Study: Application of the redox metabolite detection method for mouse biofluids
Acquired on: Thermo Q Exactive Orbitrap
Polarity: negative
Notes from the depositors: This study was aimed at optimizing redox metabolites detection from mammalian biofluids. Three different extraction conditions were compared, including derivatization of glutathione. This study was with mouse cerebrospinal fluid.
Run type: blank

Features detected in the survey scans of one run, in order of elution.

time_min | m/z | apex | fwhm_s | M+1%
0.55 | 329.202 | 4.2e4 | 3 | -
0.55 | 418.206 | 3.7e4 | 4 | -
0.55 | 339.187 | 3.6e4 | 4 | -
0.55 | 318.170 | 3.6e4 | 3 | -
0.55 | 345.081 | 3.3e4 | 3 | -
0.55 | 278.152 | 3.3e4 | 3 | -
0.55 | 351.208 | 2.9e4 | 3 | -
0.57 | 89.026 | 3.5e5 | 42 | -
0.57 | 99.927 | 1.5e5 | 151 | -
0.57 | 119.064 | 1.0e5 | 22 | -
0.57 | 120.058 | 1.0e5 | 40 | -
0.57 | 107.943 | 1.0e5 | 40 | -
0.57 | 126.094 | 6.6e4 | 85 | -
0.57 | 111.059 | 5.9e4 | 7 | -
0.57 | 122.952 | 4.7e4 | 7 | -
0.57 | 88.990 | 4.6e4 | 6 | -
0.59 | 297.051 | 3.1e5 | 64 | -
0.60 | 143.073 | 2.9e5 | 54 | -
0.60 | 250.148 | 2.9e5 | 56 | -
0.60 | 118.928 | 1.3e5 | 51 | -
0.60 | 127.078 | 1.1e5 | 124 | -
0.60 | 145.052 | 7.7e4 | 162 | -
0.60 | 122.026 | 7.5e4 | 55 | -
0.60 | 166.043 | 7.4e4 | 7 | -
0.60 | 112.042 | 7.3e4 | 52 | -
0.60 | 253.091 | 5.9e4 | 7 | -
0.60 | 383.188 | 5.4e4 | 18 | -
0.60 | 75.010 | 5.4e4 | 16 | -
0.60 | 107.052 | 4.3e4 | 16 | -
0.60 | 323.120 | 3.2e4 | 3 | -
0.60 | 283.125 | 3.0e4 | 3 | -
0.60 | 266.145 | 2.9e4 | 3 | -
0.62 | 237.141 | 3.5e5 | 3 | -
0.62 | 239.156 | 1.4e5 | 3 | -
0.62 | 237.115 | 1.3e5 | 7 | -
0.62 | 101.063 | 3.4e5 | 12 | -
0.62 | 141.940 | 1.8e5 | 18 | -
0.62 | 169.089 | 1.8e5 | 120 | -
0.62 | 371.070 | 1.6e5 | 56 | 25
0.62 | 183.105 | 1.1e5 | 79 | -
0.62 | 126.058 | 6.7e4 | 27 | -
0.62 | 194.121 | 6.6e4 | 72 | -
0.62 | 71.015 | 6.5e4 | 72 | -
0.62 | 97.042 | 6.4e4 | 22 | -
0.62 | 208.101 | 6.3e4 | 13 | -
0.62 | 132.058 | 5.9e4 | 30 | -
0.62 | 148.090 | 4.8e4 | 27 | -
0.62 | 382.213 | 4.1e4 | 6 | -
0.62 | 227.132 | 3.4e4 | 4 | -
0.62 | 286.134 | 2.9e4 | 7 | -
0.65 | 140.074 | 3.5e5 | 15 | -
0.65 | 171.068 | 2.9e5 | 54 | -
0.65 | 116.927 | 1.5e5 | 6 | -
0.65 | 146.027 | 1.4e5 | 82 | -
0.65 | 394.971 | 1.2e5 | 6 | -
0.65 | 159.947 | 1.0e5 | 22 | -
0.65 | 199.100 | 1.0e5 | 79 | -
0.65 | 109.042 | 9.8e4 | 45 | -
0.65 | 146.074 | 6.2e4 | 31 | -
0.65 | 127.042 | 5.8e4 | 18 | -
0.65 | 149.063 | 5.6e4 | 13 | -
0.65 | 266.155 | 5.3e4 | 4 | -
0.65 | 82.031 | 4.9e4 | 7 | -
0.65 | 432.225 | 4.9e4 | 13 | -
0.65 | 251.151 | 4.8e4 | 37 | -
0.65 | 160.091 | 4.7e4 | 7 | -
0.65 | 248.976 | 4.5e4 | 6 | -
0.65 | 402.184 | 4.5e4 | 6 | -
0.65 | 414.198 | 4.2e4 | 4 | -
0.65 | 253.123 | 3.4e4 | 4 | -
0.65 | 294.184 | 3.2e4 | 4 | -
0.65 | 241.111 | 3.2e4 | 3 | -
0.65 | 309.284 | 3.0e4 | 4 | -
0.65 | 494.897 | 2.9e4 | 6 | -
0.65 | 240.062 | 2.9e4 | 4 | -
0.67 | 309.026 | 3.0e4 | 7 | -
0.67 | 152.074 | 3.8e5 | 15 | -
0.67 | 137.940 | 2.9e5 | 6 | -
0.67 | 133.944 | 2.0e5 | 6 | -
0.67 | 367.192 | 1.0e5 | 55 | -
0.67 | 163.064 | 8.6e4 | 79 | -
0.67 | 182.012 | 8.2e4 | 27 | -
0.67 | 194.085 | 7.9e4 | 60 | -
0.67 | 137.026 | 7.6e4 | 162 | -
0.67 | 130.043 | 7.3e4 | 31 | -
0.67 | 167.056 | 6.8e4 | 43 | -
0.67 | 197.158 | 6.2e4 | 7 | -
0.67 | 153.999 | 6.0e4 | 51 | -
0.67 | 374.051 | 5.4e4 | 9 | -
0.67 | 131.038 | 4.8e4 | 18 | -
0.67 | 218.134 | 4.7e4 | 7 | -
0.67 | 187.101 | 4.6e4 | 9 | -
0.67 | 94.031 | 4.5e4 | 10 | -
0.67 | 351.151 | 4.0e4 | 9 | -
0.67 | 315.898 | 3.9e4 | 10 | -
0.67 | 121.042 | 3.7e4 | 15 | -
0.67 | 269.216 | 3.6e4 | 4 | -
0.67 | 240.091 | 3.1e4 | 13 | -
0.67 | 229.075 | 3.1e4 | 3 | -
0.67 | 273.887 | 2.9e4 | 6 | -
0.67 | 283.171 | 2.8e4 | 6 | -
0.69 | 237.139 | 3.9e5 | 6 | -
0.69 | 239.155 | 1.5e5 | 5 | -
0.69 | 237.147 | 1.3e5 | 6 | -
0.70 | 239.138 | 3.5e5 | 7 | 18
0.70 | 129.058 | 2.9e5 | 15 | -
0.70 | 135.955 | 2.7e5 | 4 | -
0.70 | 171.105 | 2.5e5 | 79 | -
0.70 | 185.157 | 2.3e5 | 79 | -
0.70 | 216.856 | 1.7e5 | 36 | -
0.70 | 135.047 | 1.6e5 | 111 | -
0.70 | 213.189 | 1.5e5 | 79 | -
0.70 | 196.987 | 1.3e5 | 79 | -
0.70 | 239.161 | 1.2e5 | 6 | -
0.70 | 263.156 | 9.0e4 | 4 | -
0.70 | 255.230 | 7.4e4 | 6 | -
0.70 | 184.940 | 6.7e4 | 31 | -
0.70 | 183.141 | 6.0e4 | 67 | -
0.70 | 139.079 | 5.7e4 | 13 | -
0.70 | 93.021 | 5.4e4 | 16 | -
0.70 | 165.095 | 5.2e4 | 7 | -
0.70 | 144.059 | 4.8e4 | 12 | -
0.70 | 281.245 | 4.4e4 | 9 | -
0.70 | 145.089 | 4.3e4 | 9 | -
0.70 | 92.027 | 4.2e4 | 12 | -
0.70 | 282.140 | 4.1e4 | 9 | -
0.70 | 163.078 | 4.1e4 | 22 | -
0.70 | 318.161 | 3.7e4 | 9 | -
0.70 | 180.106 | 3.6e4 | 13 | -
0.70 | 373.070 | 3.5e4 | 10 | -
0.72 | 144.113 | 2.1e5 | 105 | -
0.72 | 237.111 | 1.6e5 | 4 | -
0.72 | 172.144 | 1.1e5 | 79 | -
0.72 | 316.894 | 1.1e5 | 54 | -
0.72 | 151.078 | 7.9e4 | 67 | -
0.72 | 326.191 | 6.8e4 | 55 | -
0.72 | 137.099 | 5.7e4 | 25 | -
0.72 | 252.139 | 5.4e4 | 16 | -
0.72 | 167.074 | 5.4e4 | 13 | -
0.72 | 153.106 | 5.0e4 | 7 | -
0.72 | 116.073 | 4.6e4 | 10 | -
0.72 | 323.118 | 4.1e4 | 4 | -
0.72 | 138.913 | 4.1e4 | 13 | -
0.72 | 408.175 | 3.4e4 | 4 | -
0.72 | 358.171 | 3.2e4 | 3 | -
0.72 | 368.195 | 3.0e4 | 4 | -
0.75 | 128.999 | 1.9e5 | 73 | -
0.75 | 239.133 | 1.9e5 | 6 | -
0.75 | 138.021 | 1.7e5 | 162 | -
0.75 | 223.137 | 9.4e4 | 18 | -
0.75 | 149.099 | 6.9e4 | 162 | -
0.75 | 185.048 | 4.2e4 | 12 | -
0.75 | 249.174 | 3.0e4 | 4 | -
0.75 | 136.090 | 2.9e4 | 6 | -
0.77 | 101.062 | 3.2e5 | 48 | -
0.77 | 223.111 | 1.9e5 | 64 | 14
0.77 | 329.163 | 6.6e4 | 55 | -
0.77 | 218.132 | 5.2e4 | 12 | -
0.77 | 253.148 | 3.2e4 | 4 | -
0.77 | 253.123 | 3.0e4 | 6 | -
0.77 | 264.127 | 2.8e4 | 7 | -
0.80 | 136.893 | 1.8e5 | 51 | -
0.80 | 141.057 | 6.5e4 | 127 | -
0.80 | 213.079 | 6.4e4 | 54 | -
0.80 | 181.089 | 5.3e4 | 36 | -
0.80 | 145.088 | 3.5e4 | 6 | -
0.80 | 224.030 | 3.2e4 | 7 | -
0.82 | 237.146 | 2.7e5 | 6 | -
0.82 | 238.125 | 2.3e5 | 4 | -
0.82 | 157.052 | 1.9e5 | 132 | -
0.82 | 135.953 | 1.6e5 | 6 | -
0.82 | 239.115 | 1.3e5 | 8 | -
0.82 | 234.160 | 9.6e4 | 29 | -
0.82 | 240.139 | 8.6e4 | 8 | -
0.82 | 211.137 | 6.9e4 | 22 | -
0.82 | 193.089 | 6.7e4 | 79 | -
0.82 | 311.164 | 6.1e4 | 15 | -
0.82 | 113.026 | 5.3e4 | 66 | -
0.82 | 187.100 | 5.2e4 | 6 | -
0.82 | 323.117 | 4.5e4 | 7 | -
0.82 | 339.069 | 4.5e4 | 4 | -
0.82 | 365.180 | 4.5e4 | 46 | -
0.82 | 167.110 | 4.4e4 | 52 | -
0.82 | 114.057 | 4.4e4 | 6 | -
0.82 | 173.084 | 4.1e4 | 7 | -
0.82 | 114.021 | 3.8e4 | 7 | -
0.82 | 262.141 | 3.8e4 | 6 | -
0.82 | 283.259 | 3.4e4 | 4 | -
0.82 | 241.110 | 3.3e4 | 4 | -
0.82 | 292.122 | 3.3e4 | 6 | -
0.82 | 301.132 | 3.3e4 | 4 | -
0.82 | 276.136 | 3.2e4 | 7 | -
0.85 | 135.031 | 1.8e5 | 54 | -
0.85 | 91.041 | 1.8e5 | 95 | -
0.85 | 195.908 | 1.5e5 | 64 | -
0.85 | 272.886 | 1.4e5 | 42 | -
0.85 | 288.021 | 6.0e4 | 18 | -
0.85 | 170.030 | 5.4e4 | 52 | -
0.85 | 152.037 | 5.3e4 | 22 | -
0.85 | 88.989 | 4.3e4 | 15 | -
0.85 | 259.120 | 4.2e4 | 22 | -
0.85 | 159.104 | 3.3e4 | 7 | -
0.85 | 305.215 | 3.2e4 | 18 | -
0.87 | 151.042 | 1.9e5 | 163 | -
0.87 | 197.989 | 1.1e5 | 79 | -
0.87 | 328.020 | 1.0e5 | 56 | -
0.87 | 196.100 | 6.9e4 | 79 | -
0.87 | 221.120 | 6.5e4 | 9 | -
0.87 | 123.948 | 5.5e4 | 12 | -
0.87 | 196.063 | 4.1e4 | 9 | -
0.87 | 343.169 | 4.0e4 | 7 | -
0.87 | 153.105 | 3.9e4 | 19 | -
0.87 | 138.912 | 3.8e4 | 12 | -
0.87 | 315.896 | 3.5e4 | 4 | -
0.87 | 124.041 | 3.2e4 | 6 | -
0.87 | 317.892 | 2.9e4 | 6 | -
0.89 | 316.144 | 1.7e5 | 56 | -
0.90 | 279.236 | 2.2e5 | 56 | -
0.90 | 237.142 | 5.5e4 | 6 | -
0.90 | 207.116 | 4.5e4 | 28 | -
0.90 | 94.031 | 3.6e4 | 6 | -
0.90 | 239.155 | 3.2e4 | 12 | -
0.90 | 187.907 | 3.2e4 | 10 | -
0.92 | 394.969 | 1.2e5 | 5 | -
0.92 | 409.218 | 5.4e4 | 55 | 18
0.92 | 185.084 | 1.3e5 | 79 | -
0.92 | 119.036 | 1.1e5 | 169 | -
0.92 | 244.122 | 8.9e4 | 55 | -
0.92 | 314.164 | 8.4e4 | 55 | -
0.92 | 398.206 | 6.9e4 | 55 | -
0.92 | 284.153 | 6.3e4 | 47 | -
0.92 | 189.098 | 6.1e4 | 46 | -
0.92 | 79.958 | 6.0e4 | 33 | -
0.92 | 235.123 | 4.7e4 | 6 | -
0.92 | 335.059 | 4.3e4 | 55 | -
0.92 | 309.178 | 4.2e4 | 27 | -
0.92 | 237.148 | 4.1e4 | 7 | -
0.92 | 123.046 | 3.9e4 | 6 | -
0.92 | 214.110 | 3.5e4 | 6 | -
0.92 | 244.987 | 3.3e4 | 10 | -
0.92 | 223.079 | 3.3e4 | 9 | -
0.92 | 158.083 | 3.3e4 | 6 | -
0.92 | 229.073 | 3.1e4 | 9 | -
0.92 | 294.183 | 3.1e4 | 4 | -
0.92 | 107.051 | 3.0e4 | 6 | -
0.94 | 347.153 | 2.8e4 | 6 | -
0.95 | 237.114 | 2.2e5 | 6 | -
0.95 | 210.116 | 1.6e5 | 79 | -
0.95 | 300.123 | 9.5e4 | 41 | -
0.95 | 236.144 | 5.5e4 | 25 | -
0.95 | 268.121 | 4.7e4 | 7 | -
0.95 | 150.003 | 4.4e4 | 12 | -
0.95 | 187.100 | 3.7e4 | 7 | -
0.95 | 96.010 | 3.6e4 | 21 | -
0.95 | 398.026 | 3.4e4 | 10 | -
0.95 | 345.157 | 3.3e4 | 7 | -
0.95 | 240.116 | 3.2e4 | 4 | -
0.97 | 135.941 | 2.5e5 | 4 | -
0.97 | 237.145 | 2.3e5 | 3 | -
0.97 | 154.083 | 2.1e5 | 4 | -
0.97 | 149.062 | 7.3e4 | 22 | -
0.97 | 200.095 | 5.0e4 | 63 | -
0.97 | 197.084 | 4.8e4 | 46 | -
0.97 | 249.161 | 4.8e4 | 4 | -
0.97 | 100.041 | 4.7e4 | 10 | -
0.97 | 238.915 | 4.6e4 | 12 | -
0.97 | 111.057 | 4.5e4 | 15 | -
0.97 | 294.137 | 3.3e4 | 24 | -
0.97 | 213.069 | 3.2e4 | 7 | -
0.97 | 373.068 | 3.1e4 | 7 | -
0.97 | 172.995 | 2.8e4 | 6 | -
0.97 | 248.975 | 2.8e4 | 9 | -
1.00 | 239.062 | 1.9e5 | 58 | -
1.00 | 113.062 | 9.9e4 | 114 | -
1.00 | 228.207 | 9.4e4 | 64 | -
1.00 | 173.084 | 5.2e4 | 6 | -
1.00 | 149.011 | 4.7e4 | 30 | -
1.00 | 349.169 | 4.7e4 | 35 | -
1.00 | 212.077 | 4.5e4 | 9 | -
1.00 | 96.058 | 3.9e4 | 6 | -
1.00 | 234.108 | 3.3e4 | 13 | -
1.00 | 257.242 | 3.0e4 | 7 | -
1.00 | 227.131 | 2.8e4 | 16 | -
1.00 | 497.128 | 2.8e4 | 6 | -
1.02 | 169.125 | 1.2e5 | 114 | -
1.02 | 198.080 | 6.2e4 | 36 | -
1.02 | 116.073 | 3.9e4 | 12 | -
1.05 | 237.117 | 1.9e5 | 4 | -
1.05 | 108.046 | 5.6e4 | 25 | -
1.05 | 139.078 | 4.8e4 | 34 | -
1.05 | 253.122 | 3.4e4 | 4 | -
1.05 | 272.132 | 3.2e4 | 10 | -
1.05 | 235.111 | 3.0e4 | 7 | -
1.05 | 123.010 | 2.9e4 | 6 | -
1.05 | 420.207 | 2.8e4 | 9 | -
1.05 | 123.046 | 2.8e4 | 6 | -
1.07 | 237.115 | 2.5e5 | 4 | -
1.07 | 239.132 | 2.3e5 | 15 | 2
1.07 | 135.951 | 1.7e5 | 6 | -
1.07 | 239.153 | 1.5e5 | 4 | -
1.07 | 237.145 | 1.1e5 | 3 | -
1.07 | 189.079 | 9.6e4 | 79 | -
1.07 | 237.151 | 8.9e4 | 3 | -
1.07 | 172.960 | 7.8e4 | 63 | -
1.07 | 237.102 | 6.8e4 | 4 | -
1.07 | 93.020 | 4.4e4 | 18 | -
1.07 | 238.915 | 4.3e4 | 6 | -
1.07 | 273.886 | 4.0e4 | 4 | -
1.07 | 323.117 | 4.0e4 | 25 | -
1.07 | 218.132 | 3.9e4 | 19 | -
1.07 | 152.037 | 3.8e4 | 28 | -
1.07 | 426.173 | 3.7e4 | 4 | -
1.07 | 114.021 | 3.5e4 | 7 | -
1.07 | 221.184 | 3.2e4 | 19 | -
1.07 | 311.180 | 3.1e4 | 6 | -
1.07 | 477.278 | 3.1e4 | 4 | -
1.07 | 158.092 | 3.0e4 | 6 | -
1.07 | 283.259 | 3.0e4 | 7 | -
1.07 | 326.128 | 2.8e4 | 7 | -
1.10 | 156.068 | 2.0e5 | 54 | -
1.10 | 192.105 | 1.8e5 | 79 | -
1.10 | 175.078 | 1.4e5 | 79 | -
1.10 | 215.095 | 6.9e4 | 79 | -
1.10 | 390.160 | 5.5e4 | 55 | -
1.10 | 208.100 | 5.3e4 | 36 | -
1.10 | 119.063 | 5.3e4 | 37 | -
1.10 | 131.036 | 4.5e4 | 16 | -
1.10 | 180.105 | 4.1e4 | 22 | -
1.10 | 270.100 | 3.9e4 | 13 | -
1.10 | 212.095 | 3.7e4 | 7 | -
1.10 | 114.057 | 3.0e4 | 7 | -
1.10 | 411.093 | 3.0e4 | 6 | -
1.12 | 397.203 | 3.0e5 | 56 | -
1.12 | 394.968 | 1.1e5 | 3 | -
1.12 | 268.121 | 5.8e4 | 15 | -
1.12 | 312.176 | 5.8e4 | 58 | -
1.12 | 211.136 | 5.0e4 | 54 | -
1.12 | 356.175 | 4.1e4 | 36 | -
1.12 | 187.099 | 4.1e4 | 13 | -
1.15 | 178.097 | 8.0e4 | 60 | -
1.15 | 160.079 | 6.8e4 | 69 | -
1.15 | 88.005 | 6.0e4 | 90 | -
1.15 | 461.165 | 4.9e4 | 27 | -
1.15 | 126.057 | 4.8e4 | 21 | -
1.15 | 93.002 | 3.8e4 | 6 | -
1.15 | 173.083 | 3.6e4 | 13 | -
1.15 | 283.169 | 3.5e4 | 6 | -
1.15 | 207.104 | 3.2e4 | 10 | -
1.15 | 296.116 | 2.8e4 | 4 | -
1.17 | 219.116 | 1.9e5 | 79 | -
1.17 | 304.170 | 1.5e5 | 56 | -
1.17 | 338.056 | 1.4e5 | 58 | -
1.17 | 418.192 | 5.8e4 | 39 | -
1.17 | 75.009 | 5.5e4 | 21 | -
1.17 | 192.913 | 4.8e4 | 19 | -
1.17 | 229.073 | 4.4e4 | 4 | -
1.17 | 111.057 | 3.7e4 | 10 | -
1.17 | 201.115 | 3.5e4 | 19 | -
1.17 | 471.253 | 3.3e4 | 9 | -
1.17 | 271.121 | 3.2e4 | 21 | -
1.17 | 122.950 | 3.1e4 | 6 | -
1.17 | 124.041 | 2.8e4 | 6 | -
1.19 | 237.110 | 8.7e4 | 3 | -
1.19 | 237.149 | 5.7e4 | 4 | -
1.20 | 133.015 | 4.5e4 | 9 | -
1.20 | 212.077 | 4.0e4 | 22 | -
1.20 | 167.039 | 3.9e4 | 21 | -
1.20 | 199.062 | 3.4e4 | 7 | -
1.20 | 96.057 | 3.0e4 | 7 | -
1.20 | 286.132 | 2.9e4 | 10 | -
1.22 | 298.133 | 6.0e4 | 55 | -
1.22 | 257.241 | 3.0e4 | 4 | -
1.22 | 239.156 | 2.8e4 | 4 | -
1.25 | 325.160 | 2.9e5 | 57 | -
1.25 | 263.151 | 1.4e5 | 57 | -
1.25 | 242.106 | 1.2e5 | 56 | -
1.25 | 390.208 | 6.2e4 | 56 | -
1.25 | 240.126 | 5.8e4 | 40 | -
1.25 | 163.078 | 5.2e4 | 24 | -
1.25 | 407.222 | 4.4e4 | 10 | -
1.25 | 185.047 | 4.3e4 | 28 | -
1.25 | 244.987 | 4.0e4 | 24 | -
1.25 | 256.136 | 3.9e4 | 4 | -
1.25 | 141.076 | 3.4e4 | 13 | -
1.25 | 305.172 | 3.4e4 | 6 | -
1.25 | 333.137 | 3.2e4 | 9 | -
1.25 | 97.041 | 3.1e4 | 13 | -
1.25 | 398.024 | 2.8e4 | 10 | -
1.25 | 94.030 | 2.8e4 | 12 | -
1.27 | 107.051 | 4.9e4 | 18 | -
1.27 | 235.110 | 4.3e4 | 7 | -
1.27 | 262.118 | 4.3e4 | 7 | -
1.27 | 222.078 | 4.2e4 | 4 | -
1.27 | 233.193 | 3.7e4 | 4 | -
1.27 | 184.099 | 3.6e4 | 6 | -
1.27 | 255.225 | 3.6e4 | 4 | -
1.27 | 196.905 | 3.5e4 | 6 | -
1.27 | 238.158 | 2.9e4 | 18 | -
1.30 | 117.930 | 3.0e5 | 13 | -
1.30 | 205.053 | 4.7e4 | 22 | -
